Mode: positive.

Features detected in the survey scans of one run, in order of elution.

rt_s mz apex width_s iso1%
177 381.3 2.1e5 49 -
189 388.9 3.1e5 24 -
191 407.9 2.7e5 78 -
191 463.1 2.2e5 63 -
408 460.8 2.1e5 315 -
507 375.7 1.9e5 150 -
510 562.9 2.6e5 237 -
1009 562.8 2.3e5 69 -
1021 562.5 1.9e5 21 -
1153 562.8 1.8e5 96 -
1165 508.9 3.9e5 713 -
1242 515.5 1.9e5 332 -
1263 353.0 3.4e5 913 -
1542 515.5 2.6e5 384 -
1553 498.5 2.4e5 50 -
1577 554.1 3.9e5 47 -
1580 409.4 2.2e5 721 -
1586 583.7 2.3e5 50 -
1615 490.8 2.0e5 15 52
1633 720.5 1.9e5 41 -
1644 553.9 1.9e5 81 -
1650 490.7 2.4e5 49 -
1653 389.4 2.1e5 98 -
1656 564.1 1.9e5 32 -
1659 1035.5 2.1e5 38 -
1665 983.4 2.3e5 41 -
1665 1054.7 2.0e5 35 -
1668 661.4 2.3e5 61 -
1671 1010.2 2.3e5 35 -
1671 399.6 2.0e5 21 -
1677 661.1 2.1e5 31 -
1682 485.7 2.3e5 69 -
1685 586.7 3.7e5 43 34
1685 610.5 2.0e5 43 -
1688 645.8 1.9e5 23 -
1691 669.0 3.5e5 40 -
1691 585.5 2.2e5 61 -
1691 676.0 2.1e5 31 -
1694 599.0 3.0e5 94 -
1694 490.4 2.3e5 23 -
1696 409.3 2.2e5 99 -
1699 394.5 2.9e5 74 -
1699 833.8 2.7e5 14 -
1699 460.7 2.1e5 23 -
1699 745.9 2.0e5 43 -
1702 696.2 2.6e5 37 -
1702 746.5 2.4e5 23 -
1705 972.3 3.1e5 39 55
1705 575.2 1.9e5 64 55
1711 927.0 2.4e5 34 -
1711 510.1 2.1e5 29 -
1711 1012.1 1.8e5 76 80
1713 626.6 3.1e5 32 -
1713 599.4 2.0e5 23 -
1716 697.8 2.3e5 20 -
1719 645.5 3.9e5 76 -
1719 623.0 2.5e5 34 -
1722 416.4 2.5e5 123 -
1722 716.3 2.1e5 23 66
1725 1124.4 3.7e5 51 85
1728 600.7 2.5e5 23 -
1728 565.1 2.3e5 31 -
1731 511.1 2.1e5 45 -
1731 605.8 2.0e5 16 -
1731 987.8 2.0e5 37 -
1731 686.8 1.9e5 60 -
1733 583.0 3.7e5 39 -
1733 604.8 2.4e5 22 -
1733 585.2 2.2e5 31 -
1733 603.9 2.1e5 31 -
1736 637.6 3.4e5 68 -
1736 625.6 2.7e5 25 -
1736 711.4 2.2e5 65 -
1736 639.9 2.1e5 11 -
1736 661.2 2.0e5 46 -
1736 698.9 1.9e5 31 -
1739 986.7 4.1e5 31 -
1739 510.5 4.0e5 54 -
1739 592.6 3.8e5 80 -
1739 399.9 2.7e5 145 -
1739 788.4 2.4e5 25 -
1739 619.2 2.2e5 14 -
1739 746.3 2.1e5 42 -
1739 1087.6 2.0e5 25 -
1739 687.8 1.9e5 53 -
1739 465.2 1.9e5 20 -
1741 478.0 3.5e5 25 -
1741 490.6 3.2e5 20 -
1741 1012.7 3.0e5 34 -
1741 713.6 2.8e5 45 -
1741 511.6 2.5e5 43 46
1741 748.0 2.4e5 25 61
1741 600.9 2.4e5 26 -
1741 671.1 2.1e5 42 -
1741 688.7 2.0e5 56 -
1741 704.5 1.9e5 59 -
1741 679.5 1.9e5 28 -
1741 427.0 1.8e5 49 -
1744 575.7 4.2e5 47 -
1744 408.2 3.8e5 31 -
1744 697.3 3.3e5 71 -
1744 663.6 3.2e5 14 63
1744 919.0 3.1e5 53 -
1744 650.4 3.1e5 12 -
1744 479.0 3.0e5 36 -
1744 502.2 2.9e5 26 -
1744 717.0 2.8e5 34 63
1744 1072.1 2.4e5 15 -
1744 498.8 2.3e5 31 -
1744 610.2 2.3e5 56 -
1744 578.9 2.2e5 20 59
1744 691.1 2.2e5 42 -
1744 1056.9 2.2e5 20 -
1744 931.0 2.1e5 45 -
1744 691.9 1.9e5 47 -
1744 765.1 1.9e5 20 -
1744 599.7 1.9e5 39 -
1747 638.7 3.7e5 48 -
1747 675.4 3.7e5 34 66
1747 639.7 3.5e5 20 -
1747 712.7 2.8e5 39 -
1747 621.9 2.7e5 42 -
1747 683.3 2.5e5 26 58
1747 500.7 2.5e5 48 -
1747 467.7 2.3e5 39 -
1747 368.1 2.2e5 45 -
1747 1047.8 2.1e5 23 -
1747 376.9 2.1e5 28 -
1747 464.1 2.0e5 18 -
1747 685.1 1.9e5 23 -
1747 631.8 1.9e5 66 -
1747 710.8 1.9e5 53 -
1747 520.0 1.9e5 59 -
1750 703.6 3.7e5 26 -
1750 675.9 3.4e5 42 -
1750 1002.8 3.4e5 26 -
1750 670.1 3.3e5 39 -
1750 516.8 2.9e5 42 -
1750 485.2 2.7e5 34 -
1750 486.5 2.7e5 70 -
1750 735.0 2.6e5 28 -
1750 634.6 2.3e5 94 -
1750 507.9 2.1e5 15 -
1750 405.4 2.0e5 71 -
1750 719.1 2.0e5 31 -
1750 536.1 1.9e5 312 -
1753 633.7 3.3e5 28 -
1753 664.1 2.8e5 56 -
1753 491.4 2.6e5 12 -
1753 995.1 2.3e5 28 -
1753 514.0 2.3e5 18 -
1753 689.3 2.2e5 17 -
1753 1003.4 2.2e5 25 -
1753 713.1 2.1e5 42 -
1753 674.0 2.0e5 46 -
1756 470.2 3.5e5 20 49
1756 654.5 2.7e5 53 -
1756 681.4 2.6e5 42 67
1756 499.6 2.2e5 48 -
1756 517.6 2.2e5 79 -
1756 649.1 2.0e5 68 -
1756 576.6 2.0e5 39 -
1756 728.4 1.9e5 43 -
1759 475.8 2.6e5 31 -
1759 715.5 2.6e5 31 58
1759 468.1 2.5e5 28 -
1759 734.1 2.3e5 28 -
1759 688.4 2.2e5 28 -
1759 646.7 2.1e5 31 -
1759 631.2 2.0e5 34 -
1762 455.6 2.9e5 28 -
1762 610.8 2.4e5 42 -
1762 669.4 2.3e5 19 -
1762 459.2 2.0e5 91 -
1762 464.7 2.0e5 16 -
1762 478.4 1.9e5 22 -
1762 683.8 1.8e5 28 -
1764 503.2 1.9e5 71 -
1764 731.2 1.8e5 45 -
1764 430.0 1.8e5 20 -
1767 542.6 2.1e5 16 -
1770 638.0 2.1e5 25 -
1770 632.4 1.9e5 25 -
1772 386.3 3.1e5 31 27
1772 983.7 2.6e5 23 -
1772 571.5 2.5e5 42 -
1775 462.0 2.3e5 100 -
1778 611.0 2.3e5 66 -
1781 589.3 2.2e5 20 -
1781 641.2 2.1e5 56 -
1784 643.5 3.9e5 42 -
1787 385.1 4.2e5 26 -
1787 643.9 2.2e5 71 -
1790 640.6 3.5e5 35 -
1793 480.7 3.4e5 43 -
1793 1101.3 1.9e5 32 -
1796 475.0 2.9e5 23 43
1796 599.7 1.9e5 49 -
1799 458.2 2.1e5 63 -
1801 492.6 2.3e5 72 -
